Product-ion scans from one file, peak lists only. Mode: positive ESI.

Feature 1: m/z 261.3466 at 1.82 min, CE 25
261.131 999
261.184 13

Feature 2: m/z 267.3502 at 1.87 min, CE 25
98.985 999
119.049 363
155.047 99
121.065 76
116.995 42
69.034 41

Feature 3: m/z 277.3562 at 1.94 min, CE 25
221.117 999
235.169 390
57.071 339
161.096 243

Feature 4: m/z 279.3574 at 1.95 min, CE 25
149.023 999
57.071 137
205.086 49

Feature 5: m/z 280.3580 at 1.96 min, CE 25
149.023 999
150.027 990
57.071 173
206.089 64
262.128 62
58.074 52
163.112 40

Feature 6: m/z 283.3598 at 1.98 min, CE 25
89.060 999
133.086 596
177.112 185

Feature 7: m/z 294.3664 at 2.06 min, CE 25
221.117 999
203.107 348
161.096 285
277.180 173
57.071 164
165.055 79

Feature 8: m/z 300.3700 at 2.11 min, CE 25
283.175 999
89.060 599
133.086 408
177.112 168
282.279 41

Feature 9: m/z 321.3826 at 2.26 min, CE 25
321.131 999
321.240 8

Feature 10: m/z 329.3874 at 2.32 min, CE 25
143.016 999
55.019 712
89.006 253
115.021 247
161.027 53
73.029 41

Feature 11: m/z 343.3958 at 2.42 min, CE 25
240.232 999
251.237 59
325.273 46

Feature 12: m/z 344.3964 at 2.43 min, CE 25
327.201 999
89.060 668
133.086 492
177.112 155
241.235 40

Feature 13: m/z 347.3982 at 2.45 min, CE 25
143.016 999
89.006 487
55.019 329
329.214 256
115.021 154
161.027 136
73.029 82
179.037 74
57.071 50
71.086 43
89.060 40

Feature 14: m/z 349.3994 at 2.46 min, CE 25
120.996 999
145.012 887
314.277 640
59.061 492
57.071 482
55.019 442
71.086 391
91.002 375

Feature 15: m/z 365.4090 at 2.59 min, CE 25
365.157 999
365.106 17
365.266 8
365.277 7

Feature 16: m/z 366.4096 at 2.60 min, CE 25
199.133 999
89.060 845
59.061 740
366.409 670
349.295 651

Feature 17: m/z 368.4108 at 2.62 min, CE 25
60.082 999
89.060 544
130.159 480
57.071 371
59.061 316
133.086 295
101.060 260
87.045 250

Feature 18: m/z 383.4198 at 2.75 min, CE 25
327.078 999
57.071 149
59.061 108
301.211 83
341.236 69
253.070 57
271.154 49
181.049 41

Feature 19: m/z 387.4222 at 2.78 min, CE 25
105.070 999
119.049 124
121.065 76
331.130 61
85.029 44

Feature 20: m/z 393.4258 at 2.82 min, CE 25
59.061 999
149.023 948
376.259 940
150.027 846
89.060 818

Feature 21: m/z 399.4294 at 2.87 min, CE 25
296.295 999
89.061 110
59.061 99
382.219 81
133.086 67
390.733 54

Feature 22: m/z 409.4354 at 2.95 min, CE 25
409.183 999
409.163 183

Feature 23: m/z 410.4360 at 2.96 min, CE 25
199.133 999
89.060 429
59.061 350
357.279 273
375.238 269
133.086 259
57.071 258

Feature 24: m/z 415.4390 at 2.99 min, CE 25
119.086 999
135.080 62
89.060 45

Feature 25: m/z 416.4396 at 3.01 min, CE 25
119.086 999
120.089 564
89.060 78
135.080 53
133.086 43

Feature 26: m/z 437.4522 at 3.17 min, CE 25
59.061 999
303.120 862
357.240 782
89.060 769

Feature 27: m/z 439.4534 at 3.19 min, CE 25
327.078 999
383.140 637
57.071 219
253.070 157
181.049 122
309.133 112
163.075 82
207.065 78
209.081 68
161.060 66
235.060 51
225.076 41

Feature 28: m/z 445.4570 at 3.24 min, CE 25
59.061 999
359.028 82
91.058 68
429.089 48

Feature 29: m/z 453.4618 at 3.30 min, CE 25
89.060 999

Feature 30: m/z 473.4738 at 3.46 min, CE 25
59.061 999
161.096 49

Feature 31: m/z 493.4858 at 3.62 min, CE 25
59.061 999
89.060 920
476.301 677
413.323 596
364.175 488
133.086 412
57.071 393
106.087 311
420.238 300
87.045 293
109.101 278
363.171 258
95.086 255
308.113 252
71.086 251
81.071 250

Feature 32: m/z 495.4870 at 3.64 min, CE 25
327.078 999
439.203 934
383.140 665
57.071 265

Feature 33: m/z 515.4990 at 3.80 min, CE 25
143.016 999
55.019 553
329.214 513
89.006 307
115.021 228
347.225 78
161.027 67
73.029 50

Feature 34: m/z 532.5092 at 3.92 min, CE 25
143.016 999
515.413 738
55.019 383
89.006 210
115.021 177
329.214 159
161.027 71

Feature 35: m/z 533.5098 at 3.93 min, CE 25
516.416 999
143.016 893
55.019 397
89.006 215
144.019 215
115.021 174
330.218 106
329.214 82
161.027 60

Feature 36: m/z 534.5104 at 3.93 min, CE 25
145.012 999
517.418 933
55.019 906
143.016 865
517.408 570
144.019 386
89.006 251
91.002 227
117.017 190
331.210 185
115.021 184
330.218 107
56.022 92
331.220 83
73.029 79
163.022 68
116.025 67
161.027 57

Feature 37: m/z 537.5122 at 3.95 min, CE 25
537.395 999
537.231 43

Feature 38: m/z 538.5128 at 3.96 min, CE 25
264.268 999
283.263 851
520.509 608
299.061 451

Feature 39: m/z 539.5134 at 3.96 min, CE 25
521.512 999
89.060 965
284.266 791
264.269 753
265.272 746
59.061 731
133.086 628
87.045 554
321.181 541
391.211 537
283.205 535
283.263 484
395.254 471
215.070 452
299.062 432
300.061 413

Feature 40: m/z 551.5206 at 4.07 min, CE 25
495.265 999
439.203 561
327.078 492
383.140 474
57.071 181

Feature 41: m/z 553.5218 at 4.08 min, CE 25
553.369 999

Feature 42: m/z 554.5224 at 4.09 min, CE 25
554.372 999

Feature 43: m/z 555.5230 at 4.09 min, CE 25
555.529 999
89.060 381
59.061 248
133.086 243
57.071 191
87.045 177

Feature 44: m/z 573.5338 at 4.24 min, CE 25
59.061 999

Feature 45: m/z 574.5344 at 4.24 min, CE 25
59.061 999
60.056 162
60.065 67

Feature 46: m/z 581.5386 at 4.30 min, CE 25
89.060 999
59.061 979
581.538 973
184.073 569
133.086 531
215.128 483
95.086 415
87.045 399
91.058 378
57.071 343
71.086 325
81.071 302
282.279 284
69.071 283
109.102 277
97.102 253
83.086 251

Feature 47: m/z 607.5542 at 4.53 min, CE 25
495.265 999
439.203 520
383.140 472
551.328 415
327.078 281
57.071 123
221.110 80

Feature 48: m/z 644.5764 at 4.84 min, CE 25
230.248 999
130.159 490
264.268 310
626.499 150
258.279 117
464.446 71
89.060 64
57.071 42

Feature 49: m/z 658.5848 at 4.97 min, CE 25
567.352 999
317.138 215
325.092 214
289.143 201
215.070 195
313.273 194
391.211 183
233.081 164
641.426 156
335.149 139
261.076 139
263.091 119
307.081 111
279.086 108
89.060 104
219.065 103
363.216 102
187.075 98

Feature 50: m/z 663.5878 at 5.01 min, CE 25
495.265 999
439.202 702
551.327 676
383.140 514
607.389 347
327.077 188
57.071 156

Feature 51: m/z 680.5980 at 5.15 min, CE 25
663.453 999
495.265 524
439.203 394
551.328 389
607.390 355
383.140 171
57.071 46

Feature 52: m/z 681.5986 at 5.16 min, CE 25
664.456 999
496.269 373
608.394 331
552.331 326
440.206 228
439.203 155
495.265 154
384.144 86
383.140 82
551.328 80
57.071 51

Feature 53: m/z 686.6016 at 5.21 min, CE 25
172.094 999
172.206 106
91.058 58
272.258 47
215.128 46

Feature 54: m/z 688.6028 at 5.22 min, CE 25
174.185 999
172.094 141
89.060 56
173.078 52

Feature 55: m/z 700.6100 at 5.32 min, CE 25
186.222 999
57.071 45

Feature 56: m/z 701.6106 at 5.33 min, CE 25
186.222 999
187.225 365
184.073 117
57.071 60
59.061 45
71.086 42
89.060 42

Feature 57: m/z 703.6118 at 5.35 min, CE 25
184.073 999
86.097 91
125.000 41

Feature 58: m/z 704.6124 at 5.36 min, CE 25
184.073 999
185.077 129
86.097 86
125.000 46

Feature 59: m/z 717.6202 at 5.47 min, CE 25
184.073 999
576.506 215
202.216 103
86.097 87
203.220 42

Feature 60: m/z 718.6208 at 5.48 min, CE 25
184.073 999
86.097 96
125.000 44

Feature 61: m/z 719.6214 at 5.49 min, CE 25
184.073 999
185.077 149
86.097 96
125.000 46

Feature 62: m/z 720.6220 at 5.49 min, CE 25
184.073 999
185.077 158
535.472 157
86.097 101
186.077 63
125.000 40

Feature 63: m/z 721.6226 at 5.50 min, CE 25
59.061 999
184.073 124

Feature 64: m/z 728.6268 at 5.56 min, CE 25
214.253 999
256.263 112
184.073 94
57.071 63
89.060 60
71.086 48
637.414 46

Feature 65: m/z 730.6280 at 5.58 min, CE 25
184.073 999
86.097 91
214.253 61
216.196 49
215.128 49

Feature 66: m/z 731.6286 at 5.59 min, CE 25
184.073 999
86.097 87
185.077 72
125.000 47

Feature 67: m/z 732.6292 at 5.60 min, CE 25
184.073 999
86.097 96
125.000 44

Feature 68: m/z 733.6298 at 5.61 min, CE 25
184.073 999
185.077 135
86.097 99
125.000 46

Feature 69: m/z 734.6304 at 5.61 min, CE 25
184.073 999
86.097 97
125.000 43

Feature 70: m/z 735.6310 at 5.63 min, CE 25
184.073 999
185.077 143
86.097 99
221.111 89
125.000 49

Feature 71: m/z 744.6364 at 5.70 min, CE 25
230.248 999
603.534 237
184.073 210
81.071 45
95.086 43

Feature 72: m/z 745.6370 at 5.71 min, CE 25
230.248 999
231.251 442
604.538 333
184.073 278
95.086 48
81.071 47

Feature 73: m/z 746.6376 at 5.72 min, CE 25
184.073 999
230.248 229
231.251 106
86.097 86
605.548 85

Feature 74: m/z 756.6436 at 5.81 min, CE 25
184.073 999
86.097 105
125.000 47

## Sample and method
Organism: Mus musculus
Instrument: Thermo Q Exactive Plus Orbitrap
Study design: Mice were orally gavaged weekly for 12 weeks with 50 nm nanoplastic or 500 nm microplastic polystyrene particles, or PBS as control. Liver lipidomics was used to assess changes in hepatic lipid metabolism after particle ingestion.
Dose: 100 mg/kg body weight weekly
Treatment: 500 nm polystyrene microplastic
Material: liver
Time: 12 weeks
Run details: sample source: Liver
Title: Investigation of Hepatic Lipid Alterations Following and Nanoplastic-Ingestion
